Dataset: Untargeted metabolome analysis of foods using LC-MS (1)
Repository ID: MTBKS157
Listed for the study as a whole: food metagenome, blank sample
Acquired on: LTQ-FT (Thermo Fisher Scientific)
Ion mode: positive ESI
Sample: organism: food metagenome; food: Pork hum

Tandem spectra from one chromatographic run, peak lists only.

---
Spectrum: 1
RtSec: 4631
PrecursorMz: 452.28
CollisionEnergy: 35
mz_values: [200.195,311.343,361.868,434.314]
intensity_values: [20,422,28,999]

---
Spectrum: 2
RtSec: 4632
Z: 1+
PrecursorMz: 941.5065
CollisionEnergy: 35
mz_values: [381.108,448.955,599.578,611.400,616.833,631.073,650.001,778.609,835.787,838.811,841.715,925.488]
intensity_values: [108,552,272,92,240,540,699,664,110,85,999,239]

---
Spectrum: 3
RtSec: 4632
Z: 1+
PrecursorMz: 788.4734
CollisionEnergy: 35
mz_values: [269.206,309.380,348.844,485.229,507.299,517.531,535.432,595.121,652.163,665.148,727.323,753.098,768.807,771.265]
intensity_values: [25,23,118,83,34,34,33,50,41,49,39,35,41,999]

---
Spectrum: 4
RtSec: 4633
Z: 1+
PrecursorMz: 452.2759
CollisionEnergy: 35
mz_values: [300.236,360.227,391.100,402.863,434.189,435.301,442.659]
intensity_values: [73,23,174,145,999,31,24]

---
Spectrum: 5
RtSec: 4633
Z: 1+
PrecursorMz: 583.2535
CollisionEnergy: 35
mz_values: [402.312,403.307,404.267,524.386,548.707,549.410,550.436,551.387,554.367,566.312,567.344,568.308,569.343,570.320]
intensity_values: [81,217,35,37,45,119,66,27,39,999,420,106,883,307]

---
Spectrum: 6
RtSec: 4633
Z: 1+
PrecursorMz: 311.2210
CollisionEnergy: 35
mz_values: [161.091,182.047,182.939,239.149,267.017,276.863,295.191]
intensity_values: [39,33,119,62,54,55,999]

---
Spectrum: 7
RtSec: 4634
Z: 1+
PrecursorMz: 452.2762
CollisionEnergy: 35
mz_values: [311.331,391.103,407.255,434.208,435.118]
intensity_values: [485,35,21,999,35]

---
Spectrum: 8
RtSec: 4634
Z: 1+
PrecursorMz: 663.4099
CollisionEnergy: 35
mz_values: [223.285,333.254,351.409,353.339,362.223,368.895,458.374,527.007,538.350,539.334,547.912,607.749,617.009,644.763]
intensity_values: [59,112,256,390,127,411,138,181,757,999,328,438,542,397]

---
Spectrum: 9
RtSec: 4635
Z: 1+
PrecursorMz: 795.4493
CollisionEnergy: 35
mz_values: [289.254,323.139,422.211,469.190,494.465,507.411,525.686,568.690,575.429,655.563,729.435,735.363,771.132,783.447]
intensity_values: [414,221,533,664,357,866,712,929,395,999,291,593,547,247]

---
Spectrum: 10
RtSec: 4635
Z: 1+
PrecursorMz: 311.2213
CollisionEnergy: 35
mz_values: [185.047,235.197,253.204,257.191,275.229,293.248]
intensity_values: [60,22,104,28,194,999]

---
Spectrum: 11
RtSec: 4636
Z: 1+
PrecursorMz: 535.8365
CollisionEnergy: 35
mz_values: [213.819,237.255,273.252,335.328,341.931,353.346,363.797,382.842,433.839,450.144,472.797,480.719,493.733,507.593]
intensity_values: [391,198,714,446,238,255,615,456,398,767,705,639,999,267]

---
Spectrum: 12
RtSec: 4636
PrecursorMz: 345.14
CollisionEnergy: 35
mz_values: [128.955,164.851,183.125,192.924,247.047,295.051,309.314,314.256,317.123,326.310,327.363,328.318,331.348,335.832]
intensity_values: [45,80,257,35,38,76,66,49,65,507,999,78,60,39]

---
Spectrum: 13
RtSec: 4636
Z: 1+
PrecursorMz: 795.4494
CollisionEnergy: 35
mz_values: [297.699,458.723,573.643,581.396,628.346,629.922,633.142,667.252,681.995,698.996,705.358,735.461,749.501,751.761]
intensity_values: [185,259,434,311,622,316,278,316,240,203,999,543,442,454]

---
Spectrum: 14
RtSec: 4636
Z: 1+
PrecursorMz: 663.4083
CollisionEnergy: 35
mz_values: [286.264,421.411,447.194,534.363,541.570,545.983,565.277,572.299,599.083,603.443,612.501,617.242,636.456,645.402]
intensity_values: [383,453,829,999,273,578,410,659,252,759,650,823,235,470]

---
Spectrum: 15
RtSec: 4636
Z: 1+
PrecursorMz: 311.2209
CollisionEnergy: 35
mz_values: [137.093,185.094,199.201,201.185,214.880,237.119,251.064,253.311,267.013,275.298,290.250,293.270,297.020,299.336]
intensity_values: [47,86,23,23,40,43,31,49,23,153,29,999,43,54]

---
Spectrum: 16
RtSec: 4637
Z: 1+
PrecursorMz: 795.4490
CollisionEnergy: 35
mz_values: [312.774,464.425,471.095,525.321,611.481,631.495,660.541,686.648,695.251,715.177,737.464,776.596,777.344]
intensity_values: [173,85,173,281,292,999,311,537,276,621,207,178,859]

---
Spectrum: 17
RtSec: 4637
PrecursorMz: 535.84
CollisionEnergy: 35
mz_values: [346.133,353.398,378.852,423.916,434.161,459.377,463.019,493.209,494.659,499.326,500.253,508.291,517.310,520.564]
intensity_values: [301,999,369,179,179,171,228,345,139,227,232,244,626,136]

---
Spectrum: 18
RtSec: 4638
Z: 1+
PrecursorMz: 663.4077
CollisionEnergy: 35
mz_values: [349.057,351.886,353.244,463.326,464.398,507.105,541.915,551.214,601.739,633.466,644.785]
intensity_values: [255,62,999,340,213,186,252,111,230,190,158]

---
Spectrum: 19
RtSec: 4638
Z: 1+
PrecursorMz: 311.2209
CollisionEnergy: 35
mz_values: [185.082,239.248,253.043,270.010,275.237,293.225]
intensity_values: [102,22,45,26,268,999]

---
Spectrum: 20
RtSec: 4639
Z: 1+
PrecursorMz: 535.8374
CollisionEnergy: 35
mz_values: [190.977,218.062,263.091,352.228,390.234,435.406,493.417,503.159,518.346]
intensity_values: [244,492,136,155,359,392,333,999,401]

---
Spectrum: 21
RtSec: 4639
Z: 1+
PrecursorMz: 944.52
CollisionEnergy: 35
mz_values: [600.357,621.481,693.289,700.851,760.117,864.280,890.281]
intensity_values: [567,999,998,203,755,504,866]

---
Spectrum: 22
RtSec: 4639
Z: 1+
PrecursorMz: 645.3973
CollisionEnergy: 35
mz_values: [362.717,369.665,485.160,532.311,553.650,581.552,590.427,599.229,600.960,607.545,609.206,615.326,627.306,628.290]
intensity_values: [90,150,131,318,150,452,141,109,85,116,245,339,999,186]

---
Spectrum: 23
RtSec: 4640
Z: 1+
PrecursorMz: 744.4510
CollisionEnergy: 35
mz_values: [265.038,295.297,313.008,427.399,445.325,474.333,551.466,582.461,650.466,655.846,708.774,712.651,726.781,727.381]
intensity_values: [46,34,43,36,55,53,38,57,165,85,66,53,158,999]

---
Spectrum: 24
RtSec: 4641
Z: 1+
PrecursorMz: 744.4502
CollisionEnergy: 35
mz_values: [221.085,245.228,265.229,269.035,396.997,401.172,445.304,582.306,607.316,639.359,683.556,708.294,727.322,729.818]
intensity_values: [33,29,49,121,31,31,32,26,35,154,118,87,999,46]

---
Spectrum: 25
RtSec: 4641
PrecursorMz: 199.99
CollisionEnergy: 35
mz_values: [158.950]
intensity_values: [999]

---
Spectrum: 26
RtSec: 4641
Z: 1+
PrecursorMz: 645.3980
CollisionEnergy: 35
mz_values: [337.209,363.121,405.053,442.088,447.287,467.101,482.151,511.330,535.375,545.616,565.074,581.624,599.493,627.345]
intensity_values: [508,400,159,622,136,272,999,157,483,325,247,558,845,933]

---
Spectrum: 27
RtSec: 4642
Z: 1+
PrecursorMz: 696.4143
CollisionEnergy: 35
mz_values: [263.236,415.452,451.525,453.775,525.836,555.289,582.178,583.395,605.161,609.247,621.942,635.991,678.481]
intensity_values: [81,154,215,127,182,59,370,999,505,96,81,49,527]

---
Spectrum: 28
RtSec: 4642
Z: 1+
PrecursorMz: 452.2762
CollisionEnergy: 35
mz_values: [311.313,312.302,348.709,358.021,363.854,383.761,392.117,408.960,410.000,434.161,435.235]
intensity_values: [338,237,23,33,310,27,81,126,27,662,999]

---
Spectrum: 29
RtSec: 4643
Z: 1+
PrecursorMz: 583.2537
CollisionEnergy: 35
mz_values: [402.246,415.308,510.264,523.386,524.434,537.425,547.577,548.258,554.253,565.320,566.294,568.280,569.422]
intensity_values: [144,21,27,51,22,20,33,103,28,999,112,836,127]

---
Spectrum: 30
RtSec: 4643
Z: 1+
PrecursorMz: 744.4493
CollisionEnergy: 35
mz_values: [268.943,293.912,312.994,360.048,489.142,505.940,507.190,623.450,664.508,683.368,684.206,710.532,727.370,733.409]
intensity_values: [79,42,36,50,53,56,55,100,47,101,43,44,999,40]

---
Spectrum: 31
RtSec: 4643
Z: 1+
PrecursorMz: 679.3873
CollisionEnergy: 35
mz_values: [484.141,507.280,546.615,583.027,596.770,601.279,618.458,625.344,638.274,660.591,661.622]
intensity_values: [135,313,47,260,108,53,822,999,205,725,537]

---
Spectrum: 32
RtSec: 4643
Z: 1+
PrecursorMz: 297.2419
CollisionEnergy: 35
mz_values: [171.014,239.261,278.694,279.302]
intensity_values: [25,28,69,999]

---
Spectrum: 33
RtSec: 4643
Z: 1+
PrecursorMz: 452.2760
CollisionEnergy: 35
mz_values: [312.387,363.762,391.480,392.287,407.443,409.007,434.223,435.208,436.470]
intensity_values: [228,130,24,66,38,57,571,999,26]

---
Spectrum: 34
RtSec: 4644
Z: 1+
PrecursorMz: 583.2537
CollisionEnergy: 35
mz_values: [352.235,402.279,523.237,524.317,539.402,547.571,548.413,550.332,553.359,554.450,565.349,566.357,568.264,569.326]
intensity_values: [27,148,74,26,27,41,103,24,40,24,999,104,827,139]

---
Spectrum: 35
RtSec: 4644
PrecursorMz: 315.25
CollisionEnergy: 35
mz_values: [185.034,279.175,297.148]
intensity_values: [42,387,999]

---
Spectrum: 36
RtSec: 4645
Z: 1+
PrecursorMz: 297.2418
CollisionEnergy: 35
mz_values: [171.121,195.236,239.172,261.210,279.240]
intensity_values: [21,22,23,38,999]

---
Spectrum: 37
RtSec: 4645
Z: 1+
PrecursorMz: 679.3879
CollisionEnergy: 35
mz_values: [346.765,364.044,444.731,454.023,484.549,541.234,542.011,579.266,643.070,661.453]
intensity_values: [137,242,311,101,436,369,837,307,144,999]

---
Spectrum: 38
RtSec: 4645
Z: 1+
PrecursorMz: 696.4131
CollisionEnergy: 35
mz_values: [277.153,337.326,355.194,442.411,517.154,534.266,567.542,583.368,586.643,610.341,637.854,650.124,659.582,678.322]
intensity_values: [273,330,189,144,270,145,100,999,160,304,148,316,107,137]

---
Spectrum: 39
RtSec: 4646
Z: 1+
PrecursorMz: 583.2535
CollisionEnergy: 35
mz_values: [402.341,510.599,522.130,523.410,537.450,547.305,548.344,550.471,553.331,554.289,565.291,566.273,568.318,569.440]
intensity_values: [146,24,23,105,21,21,99,21,31,27,999,115,932,134]

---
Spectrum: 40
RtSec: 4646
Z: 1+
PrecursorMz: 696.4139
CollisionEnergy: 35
mz_values: [355.345,403.204,517.087,540.895,547.546,620.509,623.853,636.053,658.494,678.703]
intensity_values: [999,195,245,273,100,281,314,408,295,503]

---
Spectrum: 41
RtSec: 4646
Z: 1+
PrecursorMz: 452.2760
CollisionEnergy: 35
mz_values: [311.327,363.942,391.146,391.828,407.477,434.253,435.227]
intensity_values: [416,140,29,50,28,564,999]

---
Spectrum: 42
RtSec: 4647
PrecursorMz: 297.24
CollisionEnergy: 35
mz_values: [211.144,239.188,243.226,261.316,279.181]
intensity_values: [21,29,23,65,999]

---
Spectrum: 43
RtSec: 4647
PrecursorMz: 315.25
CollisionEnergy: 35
mz_values: [185.152,279.215,297.156]
intensity_values: [63,280,999]

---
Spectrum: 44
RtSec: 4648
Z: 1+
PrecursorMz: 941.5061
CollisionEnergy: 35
mz_values: [359.858,385.207,514.970,523.478,543.011,627.672,631.392,688.228,826.278,837.351,905.535,923.228]
intensity_values: [80,61,78,147,78,327,236,96,216,999,134,98]

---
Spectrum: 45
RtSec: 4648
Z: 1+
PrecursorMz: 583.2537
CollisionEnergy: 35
mz_values: [352.304,402.365,403.375,523.455,524.510,539.469,548.440,549.369,553.299,565.399,566.386,568.281,569.306,570.542]
intensity_values: [53,157,64,94,38,32,143,57,36,999,635,907,351,53]

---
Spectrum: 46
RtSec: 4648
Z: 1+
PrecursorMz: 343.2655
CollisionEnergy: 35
mz_values: [307.280,325.267]
intensity_values: [21,999]

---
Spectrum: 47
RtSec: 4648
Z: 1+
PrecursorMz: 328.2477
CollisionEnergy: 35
mz_values: [108.945,129.925,166.984,174.971,229.044,235.186,249.202,251.133,257.147,275.246,292.263,293.250,310.251,311.112]
intensity_values: [92,89,85,110,88,114,92,116,180,838,190,691,999,526]

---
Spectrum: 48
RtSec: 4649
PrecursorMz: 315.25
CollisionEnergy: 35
mz_values: [184.896,279.282,297.228]
intensity_values: [34,423,999]

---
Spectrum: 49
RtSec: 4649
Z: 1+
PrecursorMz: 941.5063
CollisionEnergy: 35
mz_values: [563.371,576.785,579.085,595.627,726.127,883.334,884.062,920.186]
intensity_values: [308,518,243,640,156,999,398,235]

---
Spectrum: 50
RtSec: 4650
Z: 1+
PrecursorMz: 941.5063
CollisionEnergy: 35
mz_values: [486.513,623.298,786.881,897.971]
intensity_values: [941,798,590,999]

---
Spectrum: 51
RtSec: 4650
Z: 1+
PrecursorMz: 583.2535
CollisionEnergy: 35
mz_values: [402.226,403.308,523.299,524.339,539.428,547.398,548.300,549.373,551.301,565.351,566.434,568.324,569.350,570.336]
intensity_values: [208,42,56,47,39,51,112,65,39,999,646,904,418,63]

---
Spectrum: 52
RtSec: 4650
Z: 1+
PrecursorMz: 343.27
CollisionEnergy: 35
mz_values: [307.300,325.251]
intensity_values: [33,999]

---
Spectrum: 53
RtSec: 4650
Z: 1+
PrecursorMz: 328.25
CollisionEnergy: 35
mz_values: [140.128,170.845,177.167,200.252,216.167,223.206,228.202,254.732,275.116,282.203,293.114,297.147,310.162,311.281]
intensity_values: [127,81,67,49,63,60,62,64,356,105,999,185,718,937]

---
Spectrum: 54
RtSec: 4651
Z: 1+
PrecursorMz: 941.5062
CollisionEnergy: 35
mz_values: [549.368,614.540,743.690,759.078,922.795,924.380]
intensity_values: [999,176,431,122,550,567]

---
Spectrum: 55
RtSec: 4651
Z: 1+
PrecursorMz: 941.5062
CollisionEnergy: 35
mz_values: [866.348,881.262,906.364,924.510]
intensity_values: [232,321,999,449]

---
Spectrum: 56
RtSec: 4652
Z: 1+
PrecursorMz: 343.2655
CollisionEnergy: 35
mz_values: [325.264]
intensity_values: [999]

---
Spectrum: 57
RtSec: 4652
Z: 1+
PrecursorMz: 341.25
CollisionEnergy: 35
mz_values: [121.112,135.167,247.111,309.159,313.362,323.301]
intensity_values: [25,25,52,24,26,999]

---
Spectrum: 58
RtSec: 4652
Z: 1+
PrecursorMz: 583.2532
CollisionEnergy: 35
mz_values: [402.252,403.324,415.416,510.465,523.229,539.478,548.406,549.492,553.167,565.345,566.371,568.278,569.429,570.340]
intensity_values: [209,61,32,32,111,33,91,59,28,877,617,999,395,67]

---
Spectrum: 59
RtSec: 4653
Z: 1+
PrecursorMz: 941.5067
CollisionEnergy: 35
mz_values: [686.456,751.341,759.884,768.634,906.244,924.875]
intensity_values: [661,63,214,246,999,801]

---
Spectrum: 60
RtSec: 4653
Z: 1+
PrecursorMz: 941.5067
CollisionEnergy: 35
mz_values: [599.027,634.100,753.777,797.416,879.978]
intensity_values: [337,285,775,278,999]
